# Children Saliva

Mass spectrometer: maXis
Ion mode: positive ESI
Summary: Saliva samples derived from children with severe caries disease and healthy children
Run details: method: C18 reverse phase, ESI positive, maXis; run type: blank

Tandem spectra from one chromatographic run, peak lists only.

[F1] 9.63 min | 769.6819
+++ (above 50% of base peak) at m/z 769.6722.
++ (15-50%) at m/z 179.0019.
+ (below 15%) at m/z 136.0807 164.9835 179.9983 180.9845 194.9935 196.9740 197.0100 198.9666 199.0099 210.9877 213.0049 215.0173 217.9825 220.0240 229.0022 231.0006 254.0164 267.0859 271.0477 281.1051 300.0761 347.1841 417.2664 431.2789 434.2880 435.2723 437.2700 438.2769 533.4031 645.5156 719.4886 766.8130 767.2683 767.5381.

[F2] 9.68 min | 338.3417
+++ (above 50% of base peak) at m/z 111.0790 153.1658 321.3141 338.3451.
++ (15-50%) at m/z 142.1179 224.2070 254.3148 320.3053 322.3225.

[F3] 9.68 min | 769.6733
+++ (above 50% of base peak) at m/z 769.6725.
++ (15-50%) at m/z 179.0007 180.9799 194.9962.
+ (below 15%) at m/z 101.0616 164.9818 196.9692 197.0089 198.9706 205.0127 206.1119 212.0051 214.9832 229.0024 230.0025 238.0005 253.0765 402.2162 417.2757 436.2831 437.2817 450.2932 536.0963 765.7188 767.6024 767.8054.

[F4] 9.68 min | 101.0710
+++ (above 50% of base peak) at m/z 101.0709.
+ (below 15%) at m/z 100.1097 101.3674.

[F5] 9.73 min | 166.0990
+++ (above 50% of base peak) at m/z 166.0978.
++ (15-50%) at m/z 83.0699 148.0852.
+ (below 15%) at m/z 124.0850.

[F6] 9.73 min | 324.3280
+++ (above 50% of base peak) at m/z 324.3257.
++ (15-50%) at m/z 109.0779 185.0974 202.8625 247.1374 282.3143 284.9175 322.1642.

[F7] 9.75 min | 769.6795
+++ (above 50% of base peak) at m/z 769.6711.
++ (15-50%) at m/z 196.9755.
+ (below 15%) at m/z 164.9905 178.9622 179.0022 179.9954 194.9948 196.0013 197.0136 197.9736 210.9929 213.0056 214.0069 228.9999 230.0116 236.0180 237.0424 249.0718 283.0787 364.1815 415.2679 435.2705 459.3049 486.1318 518.3673 520.3867 757.5378 766.5191 766.8251 767.6837 767.8151.

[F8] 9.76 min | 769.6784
+++ (above 50% of base peak) at m/z 164.9828 178.9981.
++ (15-50%) at m/z 99.0771 101.0966 194.9921 198.0104 198.9915 210.9872 214.9901 222.0071 249.0751 263.0910 281.1073 767.8132.
+ (below 15%) at m/z 229.0093 517.3738 687.9828 766.5439 767.7277 767.9187.

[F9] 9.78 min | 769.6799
+++ (above 50% of base peak) at m/z 769.6757.
+ (below 15%) at m/z 141.8246 179.0033 182.9807 194.9937 205.0205 212.9969 281.1111 518.4084 765.6134 767.4352 767.7141 767.8340.

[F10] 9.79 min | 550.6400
+++ (above 50% of base peak) at m/z 267.2523 299.3536 548.4285.

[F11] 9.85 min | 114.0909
+++ (above 50% of base peak) at m/z 114.0912.
++ (15-50%) at m/z 113.0699.

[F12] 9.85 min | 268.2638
+++ (above 50% of base peak) at m/z 100.0755 212.1194.

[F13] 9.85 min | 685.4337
+++ (above 50% of base peak) at m/z 685.4294.
+ (below 15%) at m/z 441.2277 526.5305 611.8566 652.3303.

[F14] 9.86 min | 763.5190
+++ (above 50% of base peak) at m/z 101.0732.
++ (15-50%) at m/z 760.8254.
+ (below 15%) at m/z 355.0795 496.2820 503.1142 505.5236 601.4819 602.4832 637.4532 664.4607 757.4222 761.7079 761.8216.

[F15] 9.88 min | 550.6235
+++ (above 50% of base peak) at m/z 550.6249.
+ (below 15%) at m/z 117.9592 298.3510 369.0677 528.9811 548.3788.

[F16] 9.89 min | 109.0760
+++ (above 50% of base peak) at m/z 109.0789.
++ (15-50%) at m/z 108.0829.

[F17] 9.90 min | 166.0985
+++ (above 50% of base peak) at m/z 166.0995.
+ (below 15%) at m/z 124.0777 125.0874 147.9616 148.0773 149.1099 150.0918.

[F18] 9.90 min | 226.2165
+++ (above 50% of base peak) at m/z 226.2194.
++ (15-50%) at m/z 142.9948 168.0772 184.9900 207.0919.
+ (below 15%) at m/z 158.9618.

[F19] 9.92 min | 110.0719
+++ (above 50% of base peak) at m/z 110.0715.
++ (15-50%) at m/z 109.0765.
+ (below 15%) at m/z 109.0474 109.1974.

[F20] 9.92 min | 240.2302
+++ (above 50% of base peak) at m/z 240.2333.
+ (below 15%) at m/z 98.1086 111.1156 141.0722 181.2025 183.0952 195.0884 198.1799 198.2169 216.0065.

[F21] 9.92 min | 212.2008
+++ (above 50% of base peak) at m/z 212.1989.
++ (15-50%) at m/z 128.1082 193.1387 197.1076.

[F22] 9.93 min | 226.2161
+++ (above 50% of base peak) at m/z 226.2138.
++ (15-50%) at m/z 142.9798 158.9632 167.1777 185.1095.

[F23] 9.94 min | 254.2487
+++ (above 50% of base peak) at m/z 254.2472.
+ (below 15%) at m/z 80.9496 83.0848 97.0989 120.0558 171.0547 194.1245 212.1657 213.2346 227.0980 236.1340 238.1829.

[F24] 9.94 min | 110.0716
+++ (above 50% of base peak) at m/z 110.0733.
+ (below 15%) at m/z 109.0749 109.3028.

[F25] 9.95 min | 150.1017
+++ (above 50% of base peak) at m/z 150.1036.
+ (below 15%) at m/z 133.0793.

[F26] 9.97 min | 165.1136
+++ (above 50% of base peak) at m/z 148.0863 165.1156.
++ (15-50%) at m/z 107.0598 124.0858 125.0863.

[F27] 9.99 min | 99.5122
+++ (above 50% of base peak) at m/z 88.0039 97.0089 98.0058.
++ (15-50%) at m/z 82.9954 83.9954 87.0046 89.0032 91.0080 96.0091.
+ (below 15%) at m/z 84.9923.

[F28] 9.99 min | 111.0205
+++ (above 50% of base peak) at m/z 111.0200.
++ (15-50%) at m/z 87.0042 88.0041 97.0089 99.0113 100.0136 109.0178.
+ (below 15%) at m/z 77.9973 78.9978 83.9971 86.9384 88.0230 88.0585 89.0024 90.0066 91.0073 96.0089 98.0041 98.9600 101.0102 104.9993 106.0142 107.0134.

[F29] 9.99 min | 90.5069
+++ (above 50% of base peak) at m/z 87.0032 88.0036.
++ (15-50%) at m/z 78.9970 89.0010.

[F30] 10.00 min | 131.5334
+++ (above 50% of base peak) at m/z 111.0190.
++ (15-50%) at m/z 88.0054 100.9533 103.0901 116.9735 118.9676 119.0146 121.9644 124.9642.
+ (below 15%) at m/z 90.8996 101.9302 103.0254 103.9609 110.9403 110.9587 112.0223 115.9661 120.9622 122.9668.

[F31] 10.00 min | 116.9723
+++ (above 50% of base peak) at m/z 116.9712.
++ (15-50%) at m/z 76.9305 102.9425 106.9985.
+ (below 15%) at m/z 103.9706.

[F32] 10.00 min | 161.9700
+++ (above 50% of base peak) at m/z 116.9696 117.9818 141.9556 159.9694.
++ (15-50%) at m/z 84.9646 96.9350 99.9315 100.9655 107.0876 115.9628 132.9736 134.0718 137.9662 139.0011 139.9645 143.9567 155.9760.
